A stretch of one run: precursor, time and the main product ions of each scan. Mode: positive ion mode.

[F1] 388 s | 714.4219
102.066 : 655
110.071 : 267
124.082 : 523
129.102 : 215
133.086 : 1000
134.086 : 235
144.076 : 523
146.093 : 208
155.066 : 170
155.101 : 265
160.044 : 177
161.048 : 197
165.081 : 182
166.089 : 518
168.107 : 238
174.078 : 180
177.110 : 883
178.118 : 209
188.103 : 362
199.090 : 160
210.115 : 468
221.139 : 270
232.129 : 297
254.142 : 235
265.155 : 160
276.151 : 160
419.224 : 218
425.725 : 172
525.293 : 228
667.371 : 190
701.391 : 194
701.464 : 192
704.061 : 183
714.412 : 170

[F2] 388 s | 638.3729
102.067 : 488
111.038 : 116
117.092 : 86
124.081 : 458
133.086 : 1000
134.090 : 87
139.051 : 87
144.076 : 522
146.093 : 370
166.087 : 341
168.106 : 121
174.072 : 148
177.111 : 659
178.118 : 90
188.102 : 307
189.044 : 167
190.119 : 90
196.087 : 100
207.057 : 96
210.117 : 152
218.099 : 139
219.124 : 99
221.138 : 240
232.126 : 90
233.069 : 119
254.140 : 149
262.125 : 89
277.097 : 156
287.147 : 122
437.236 : 155
525.289 : 94
538.293 : 92
569.304 : 139
613.348 : 110
614.355 : 107
635.186 : 113

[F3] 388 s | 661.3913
102.067 : 209
111.041 : 165
124.080 : 598
133.086 : 928
137.066 : 189
144.077 : 789
146.068 : 131
146.093 : 421
152.060 : 141
155.098 : 151
165.081 : 130
166.089 : 526
168.107 : 163
175.086 : 174
177.111 : 1000
188.101 : 272
189.042 : 156
190.120 : 177
199.095 : 170
210.116 : 350
221.136 : 188
233.071 : 142
240.111 : 170
243.117 : 159
254.138 : 181
262.127 : 146
277.098 : 137
303.113 : 136
347.176 : 130
375.200 : 164
393.206 : 130
525.282 : 171
569.311 : 134
613.340 : 205
647.352 : 130
657.363 : 171

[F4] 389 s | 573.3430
102.068 : 448
111.040 : 148
124.080 : 557
131.058 : 216
133.086 : 1000
137.051 : 136
139.049 : 315
144.076 : 601
145.018 : 115
146.093 : 299
152.058 : 243
166.088 : 529
168.107 : 178
174.072 : 240
175.089 : 117
177.112 : 748
182.061 : 125
188.100 : 278
189.042 : 245
196.087 : 192
207.051 : 279
210.115 : 135
221.138 : 187
233.069 : 233
243.118 : 114
262.121 : 200
277.090 : 144
349.183 : 137
437.234 : 172
463.249 : 113
481.256 : 168
516.780 : 123
525.288 : 147
526.292 : 207
556.316 : 134
569.312 : 152

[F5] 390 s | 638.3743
102.066 : 541
111.073 : 134
113.057 : 111
117.091 : 125
124.082 : 636
131.068 : 147
133.086 : 1000
134.091 : 120
144.075 : 434
146.093 : 292
155.099 : 328
166.090 : 347
177.112 : 644
178.116 : 175
188.104 : 188
189.044 : 116
199.124 : 116
207.021 : 104
221.139 : 269
232.127 : 148
233.070 : 175
235.791 : 134
262.120 : 110
279.819 : 111
284.135 : 130
349.186 : 114
350.174 : 110
393.214 : 157
437.232 : 141
485.266 : 132
489.262 : 112
507.271 : 132
523.270 : 122
569.312 : 165
614.345 : 119
627.848 : 109

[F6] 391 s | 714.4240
102.068 : 347
111.036 : 140
117.092 : 130
124.081 : 764
129.102 : 177
131.060 : 137
133.086 : 1000
144.078 : 670
146.092 : 252
148.037 : 144
155.098 : 169
160.045 : 143
166.090 : 189
168.105 : 167
173.094 : 128
174.071 : 173
175.093 : 135
177.111 : 936
178.113 : 122
190.115 : 191
196.087 : 130
204.068 : 135
210.112 : 240
221.133 : 216
227.120 : 120
240.111 : 120
277.097 : 148
309.185 : 135
419.220 : 169
437.228 : 246
463.243 : 122
481.258 : 161
507.292 : 125
577.291 : 146
670.870 : 156
712.198 : 156

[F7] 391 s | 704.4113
102.067 : 463
113.058 : 147
117.089 : 223
124.081 : 334
131.068 : 265
133.085 : 1000
144.077 : 745
146.093 : 566
149.085 : 218
155.104 : 198
161.047 : 204
166.089 : 594
175.096 : 158
177.114 : 537
188.103 : 777
221.137 : 235
232.127 : 280
235.104 : 155
235.799 : 229
251.079 : 153
254.143 : 228
284.153 : 149
306.142 : 172
375.194 : 159
409.172 : 153
534.278 : 166
595.327 : 156
613.663 : 149
644.003 : 167
694.349 : 139
701.386 : 189

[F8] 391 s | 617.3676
102.067 : 717
124.079 : 747
133.085 : 888
134.091 : 204
137.064 : 240
139.035 : 201
144.075 : 750
146.093 : 448
152.062 : 160
155.100 : 167
161.043 : 153
166.090 : 253
168.101 : 153
174.073 : 191
177.112 : 1000
188.103 : 268
189.041 : 187
192.092 : 173
196.084 : 157
210.116 : 205
221.138 : 258
232.129 : 282
233.069 : 388
240.111 : 215
262.123 : 341
277.099 : 327
393.968 : 192
419.222 : 229
437.238 : 255
455.990 : 203
475.983 : 269
477.990 : 198
481.257 : 179
540.000 : 456
604.838 : 153
613.337 : 205

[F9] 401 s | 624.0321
393.970 : 27
455.989 : 26
475.994 : 27
477.988 : 48
540.005 : 125
558.015 : 37
622.029 : 1000
624.032 : 24

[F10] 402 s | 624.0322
393.968 : 42
415.974 : 22
455.988 : 29
475.990 : 38
477.989 : 54
540.005 : 123
558.017 : 51
622.029 : 1000
624.031 : 21

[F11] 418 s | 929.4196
102.057 : 234
120.080 : 295
129.103 : 1000
130.064 : 457
136.073 : 417
143.116 : 208
159.091 : 482
173.129 : 217
183.146 : 526
185.089 : 554
199.177 : 227
201.120 : 284
213.089 : 293
223.107 : 240
235.102 : 217
246.143 : 240
272.127 : 217
288.132 : 278
293.118 : 253
295.106 : 227
325.219 : 211
383.138 : 234
512.305 : 225
517.263 : 213
575.294 : 255
594.301 : 248
610.212 : 211
727.321 : 225
731.352 : 213
770.380 : 208
812.428 : 284
812.770 : 619
813.082 : 356
813.413 : 333
816.459 : 229
826.707 : 223

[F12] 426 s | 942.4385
102.055 : 276
120.080 : 1000
129.101 : 758
141.066 : 231
159.110 : 200
173.126 : 201
185.104 : 180
187.073 : 183
187.144 : 237
201.121 : 200
205.101 : 186
216.099 : 251
225.121 : 191
231.104 : 224
233.088 : 191
242.146 : 267
243.108 : 246
258.144 : 186
262.115 : 219
273.160 : 170
277.116 : 234
341.214 : 192
355.235 : 171
356.139 : 186
358.194 : 195
391.163 : 170
412.720 : 208
584.794 : 161
631.409 : 205
698.401 : 165
716.433 : 390
772.993 : 182
823.501 : 327
824.012 : 196
824.517 : 250
841.389 : 202

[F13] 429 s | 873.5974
110.069 : 596
120.078 : 777
129.102 : 849
130.065 : 448
136.076 : 605
159.092 : 408
159.115 : 344
167.079 : 341
185.093 : 304
186.095 : 239
187.106 : 297
201.088 : 246
213.089 : 406
217.089 : 267
221.100 : 281
245.127 : 369
287.102 : 269
304.120 : 264
312.156 : 253
315.166 : 255
339.161 : 248
359.130 : 244
397.250 : 285
399.190 : 311
501.267 : 244
609.569 : 244
622.031 : 267
643.331 : 255
682.378 : 262
694.359 : 306
748.000 : 269
757.887 : 258
812.762 : 1000
818.425 : 269
835.376 : 250
856.423 : 241

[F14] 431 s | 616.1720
103.056 : 55
127.046 : 50
144.076 : 54
155.086 : 50
157.130 : 48
173.099 : 50
203.106 : 51
248.968 : 53
261.124 : 59
264.917 : 46
267.114 : 65
302.996 : 47
307.950 : 53
325.168 : 59
339.172 : 47
349.166 : 49
353.067 : 52
354.415 : 62
358.944 : 48
385.851 : 49
399.468 : 48
430.126 : 49
457.991 : 74
470.905 : 47
472.794 : 48
490.849 : 55
498.146 : 85
506.985 : 52
540.002 : 53
556.174 : 54
557.160 : 345
558.164 : 272
583.842 : 51
608.507 : 69
614.184 : 128
616.177 : 1000

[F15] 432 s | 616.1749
68.006 : 23
141.023 : 23
144.069 : 19
159.077 : 20
159.112 : 19
177.108 : 19
195.080 : 19
240.015 : 21
247.221 : 21
263.138 : 22
325.351 : 25
329.922 : 19
345.058 : 22
347.428 : 22
381.885 : 22
390.875 : 26
398.196 : 27
410.026 : 22
426.937 : 24
498.152 : 46
499.153 : 45
517.131 : 20
544.159 : 23
555.040 : 23
555.162 : 37
557.039 : 22
557.163 : 546
557.249 : 27
558.014 : 20
558.166 : 202
559.157 : 24
562.143 : 19
598.153 : 21
605.354 : 20
614.179 : 52
616.174 : 1000

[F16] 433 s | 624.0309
331.954 : 30
393.970 : 28
413.977 : 22
455.985 : 31
475.996 : 26
477.988 : 46
540.004 : 131
541.007 : 21
558.016 : 38
622.029 : 1000
624.031 : 29

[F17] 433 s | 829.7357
101.069 : 277
103.056 : 272
105.069 : 290
120.080 : 1000
129.102 : 728
136.075 : 446
141.096 : 272
159.080 : 267
173.074 : 252
181.056 : 257
185.169 : 272
186.122 : 292
187.139 : 500
213.085 : 411
215.137 : 404
216.100 : 250
221.130 : 300
226.113 : 398
228.130 : 255
240.089 : 272
241.131 : 252
242.150 : 317
249.121 : 329
260.137 : 287
262.120 : 280
308.198 : 280
438.193 : 324
600.310 : 324
627.347 : 319
647.690 : 366
680.367 : 255
716.440 : 369
774.427 : 262
823.522 : 265
823.985 : 312
825.511 : 257

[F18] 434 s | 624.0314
331.955 : 22
351.959 : 25
393.970 : 36
413.975 : 30
415.970 : 22
455.986 : 24
475.995 : 26
477.989 : 61
540.005 : 140
541.007 : 21
558.016 : 39
622.028 : 1000
624.031 : 27

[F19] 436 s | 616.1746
372.961 : 10
411.987 : 12
448.412 : 9
485.110 : 10
498.147 : 46
499.142 : 12
543.150 : 15
555.166 : 27
556.168 : 20
557.161 : 441
558.165 : 150
559.172 : 19
560.171 : 13
569.302 : 9
573.179 : 9
598.156 : 10
614.179 : 59
616.174 : 1000

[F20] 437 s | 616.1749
493.387 : 11
497.134 : 11
498.146 : 38
499.158 : 46
540.007 : 13
544.151 : 17
555.165 : 28
556.170 : 17
557.163 : 518
558.163 : 188
558.243 : 13
559.170 : 42
560.171 : 14
614.180 : 68
616.174 : 1000

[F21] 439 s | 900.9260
57.071 : 282
110.072 : 268
116.075 : 276
120.081 : 528
129.103 : 1000
130.107 : 274
136.077 : 480
138.068 : 293
155.088 : 325
173.130 : 325
183.146 : 509
185.053 : 301
186.092 : 528
209.099 : 323
212.121 : 377
213.082 : 290
245.127 : 295
251.146 : 266
260.138 : 285
284.114 : 355
284.154 : 339
287.118 : 282
300.157 : 312
357.182 : 485
358.145 : 314
365.192 : 301
420.194 : 268
448.193 : 266
598.385 : 268
599.321 : 336
609.818 : 282
812.427 : 612
812.764 : 593
813.106 : 434
813.448 : 314
840.365 : 293

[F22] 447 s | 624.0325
393.970 : 38
455.988 : 30
475.991 : 29
477.989 : 45
540.006 : 130
541.010 : 20
558.016 : 46
622.029 : 1000
624.036 : 28

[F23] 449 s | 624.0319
331.953 : 23
393.970 : 40
413.977 : 23
455.987 : 35
475.992 : 36
477.989 : 52
540.005 : 146
558.016 : 54
622.029 : 1000
624.030 : 35

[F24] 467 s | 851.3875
129.101 : 112
130.045 : 59
173.092 : 64
210.929 : 47
213.085 : 49
213.154 : 47
238.122 : 49
257.129 : 53
271.143 : 46
284.128 : 67
293.117 : 60
313.231 : 50
324.142 : 45
330.183 : 73
339.208 : 51
342.155 : 55
363.176 : 58
437.192 : 1000
438.199 : 307
439.188 : 77
453.221 : 47
462.307 : 48
484.271 : 49
521.149 : 55
544.267 : 54
552.680 : 52
556.176 : 45
585.348 : 45
598.314 : 45
600.326 : 50
606.805 : 45
660.611 : 48
678.024 : 49
744.376 : 50
745.359 : 51
793.946 : 49

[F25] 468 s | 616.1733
137.057 : 47
157.130 : 39
273.103 : 40
285.143 : 41
311.937 : 38
325.997 : 40
328.139 : 43
354.909 : 40
355.937 : 46
368.868 : 45
409.885 : 43
413.240 : 39
415.939 : 37
418.854 : 46
422.712 : 40
436.997 : 43
440.402 : 39
443.297 : 41
445.689 : 39
448.475 : 37
465.033 : 43
469.731 : 44
489.140 : 42
498.147 : 43
499.128 : 40
500.152 : 38
545.154 : 77
555.146 : 50
555.180 : 56
556.180 : 43
557.163 : 391
558.160 : 184
559.162 : 66
569.281 : 39
614.175 : 74
616.174 : 1000

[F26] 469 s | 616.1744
162.918 : 59
203.029 : 69
205.958 : 66
210.926 : 85
221.999 : 53
254.074 : 61
254.928 : 57
325.279 : 72
334.180 : 61
340.915 : 69
342.840 : 56
361.024 : 65
368.780 : 62
388.294 : 58
407.881 : 56
412.880 : 61
413.103 : 60
413.928 : 87
430.262 : 57
433.990 : 57
455.223 : 61
479.870 : 60
498.132 : 117
528.362 : 56
532.239 : 64
539.997 : 61
543.146 : 78
544.569 : 54
557.162 : 605
557.996 : 90
558.167 : 351
559.175 : 109
582.314 : 60
613.347 : 62
614.169 : 166
616.174 : 1000

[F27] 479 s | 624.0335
289.940 : 22
393.971 : 40
413.977 : 26
415.971 : 23
455.987 : 42
475.991 : 33
477.989 : 66
540.004 : 138
541.006 : 24
558.017 : 51
622.028 : 1000
624.030 : 21

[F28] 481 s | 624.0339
393.971 : 35
455.985 : 25
475.992 : 32
477.989 : 54
540.005 : 149
558.014 : 44
622.029 : 1000
624.032 : 25

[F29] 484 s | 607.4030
101.950 : 66
117.091 : 96
189.047 : 71
237.134 : 66
244.021 : 68
315.010 : 71
319.917 : 65
325.067 : 70
345.091 : 68
345.868 : 66
348.878 : 93
370.115 : 74
373.708 : 66
378.850 : 73
411.151 : 77
411.284 : 106
413.277 : 70
416.816 : 75
423.085 : 71
425.442 : 65
440.244 : 71
457.531 : 68
459.176 : 83
464.945 : 70
468.464 : 66
483.049 : 82
489.060 : 73
491.290 : 71
494.896 : 69
506.793 : 68
509.035 : 78
519.969 : 70
523.064 : 66
535.716 : 66
578.339 : 66
607.400 : 1000

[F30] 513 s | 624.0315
393.971 : 30
413.977 : 21
455.988 : 32
475.994 : 30
477.989 : 46
540.006 : 124
558.014 : 51
622.029 : 1000
624.033 : 28

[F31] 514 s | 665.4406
102.066 : 87
134.975 : 75
168.108 : 88
201.131 : 90
203.072 : 84
209.103 : 79
234.150 : 82
249.103 : 84
277.114 : 96
283.180 : 83
284.175 : 75
324.085 : 73
332.821 : 79
336.115 : 86
342.814 : 81
349.963 : 71
353.161 : 90
380.750 : 71
382.037 : 73
391.442 : 78
418.753 : 81
430.040 : 77
434.040 : 109
469.964 : 92
471.510 : 73
472.284 : 99
498.174 : 92
500.063 : 71
504.278 : 90
517.032 : 78
526.872 : 73
558.023 : 71
596.101 : 78
622.029 : 545
654.216 : 74
665.445 : 1000

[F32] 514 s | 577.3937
139.049 : 91
158.037 : 78
180.950 : 86
180.968 : 77
181.960 : 75
182.033 : 74
194.986 : 74
202.126 : 83
222.017 : 79
223.151 : 75
232.132 : 79
268.149 : 85
273.054 : 78
280.877 : 81
288.134 : 91
290.969 : 94
296.214 : 85
304.109 : 85
305.110 : 75
331.939 : 100
336.070 : 91
337.210 : 94
352.869 : 85
353.127 : 79
360.144 : 74
364.026 : 83
365.889 : 85
432.453 : 85
459.253 : 91
475.247 : 75
475.525 : 96
476.984 : 103
513.152 : 79
515.983 : 77
562.917 : 86
577.389 : 1000

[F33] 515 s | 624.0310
331.953 : 21
393.970 : 27
415.971 : 22
455.986 : 26
475.993 : 26
477.988 : 60
540.006 : 123
541.008 : 21
558.016 : 46
622.029 : 1000
624.033 : 34

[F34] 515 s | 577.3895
151.006 : 76
155.990 : 80
168.069 : 80
173.070 : 84
179.051 : 80
184.071 : 133
188.108 : 76
240.097 : 154
260.035 : 78
281.190 : 77
294.965 : 84
298.101 : 70
301.101 : 73
314.265 : 72
314.954 : 73
325.042 : 82
331.211 : 110
343.028 : 72
343.190 : 73
343.972 : 74
373.196 : 70
408.906 : 74
422.017 : 76
422.205 : 82
425.220 : 77
431.146 : 95
437.205 : 77
453.802 : 72
472.487 : 77
478.250 : 86
478.964 : 78
484.560 : 82
490.968 : 72
516.259 : 85
533.374 : 74
577.390 : 1000

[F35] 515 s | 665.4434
66.971 : 158
103.056 : 116
125.004 : 101
125.030 : 109
133.085 : 129
167.085 : 105
234.924 : 127
238.156 : 111
257.072 : 130
263.991 : 114
268.922 : 101
269.997 : 107
272.137 : 105
291.934 : 103
349.081 : 114
402.261 : 132
411.349 : 107
413.975 : 114
445.979 : 103
449.137 : 121
450.919 : 127
469.757 : 109
501.956 : 161
528.883 : 147
561.634 : 111
573.916 : 107
579.350 : 109
583.111 : 130
584.362 : 103
585.315 : 114
586.355 : 109
622.034 : 679
622.227 : 103
623.026 : 210
630.105 : 103
665.445 : 1000

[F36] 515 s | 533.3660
104.107 : 78
124.999 : 80
130.004 : 84
136.089 : 93
146.013 : 96
173.075 : 84
178.120 : 86
218.096 : 112
229.927 : 74
240.107 : 98
251.180 : 80
272.032 : 80
283.333 : 98
284.964 : 81
295.197 : 75
312.901 : 86
314.206 : 117
319.074 : 77
331.218 : 86
339.993 : 81
341.080 : 98
349.200 : 81
351.066 : 90
385.882 : 83
414.191 : 81
414.969 : 81
415.083 : 84
415.132 : 93
419.257 : 84
431.182 : 126
460.170 : 75
479.923 : 86
485.739 : 99
493.228 : 78
524.927 : 78
533.364 : 1000

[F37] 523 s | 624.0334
331.952 : 21
393.971 : 31
413.978 : 24
415.970 : 23
455.987 : 31
475.994 : 36
477.987 : 56
540.006 : 131
558.017 : 46
622.029 : 1000
624.031 : 31

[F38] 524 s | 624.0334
393.969 : 29
455.987 : 26
475.991 : 27
477.987 : 40
540.006 : 122
541.003 : 21
558.015 : 38
622.029 : 1000
624.037 : 24

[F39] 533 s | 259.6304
63.080 : 80
111.971 : 98
118.920 : 536
120.939 : 77
123.117 : 75
132.975 : 77
136.931 : 1000
140.952 : 77
144.906 : 121
152.996 : 91
154.941 : 576
156.933 : 84
158.932 : 81
173.109 : 92
174.968 : 81
176.963 : 155
177.934 : 83
177.977 : 98
180.952 : 140
181.038 : 88
184.001 : 103
184.074 : 80
190.930 : 104
192.882 : 84
192.957 : 209
199.067 : 83
211.976 : 78
212.979 : 95
215.041 : 111
221.022 : 75
221.928 : 81
228.980 : 89
233.894 : 88
234.991 : 88
254.944 : 108
255.873 : 77

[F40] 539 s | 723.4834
67.919 : 72
104.109 : 74
110.070 : 79
120.079 : 75
131.059 : 89
139.051 : 72
160.040 : 72
173.096 : 80
184.074 : 98
194.891 : 75
269.135 : 69
288.158 : 80
311.182 : 73
384.866 : 76
400.184 : 75
415.132 : 91
427.176 : 81
456.238 : 72
468.753 : 73
475.047 : 73
480.306 : 75
500.339 : 72
521.258 : 72
529.263 : 73
530.936 : 79
531.266 : 75
535.734 : 82
538.257 : 72
548.631 : 72
562.025 : 80
568.081 : 72
574.817 : 69
622.021 : 147
665.120 : 75
716.462 : 74
723.485 : 1000

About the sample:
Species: Homo sapiens
Mass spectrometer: maXis
Run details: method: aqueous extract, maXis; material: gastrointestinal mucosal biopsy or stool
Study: Human dataset
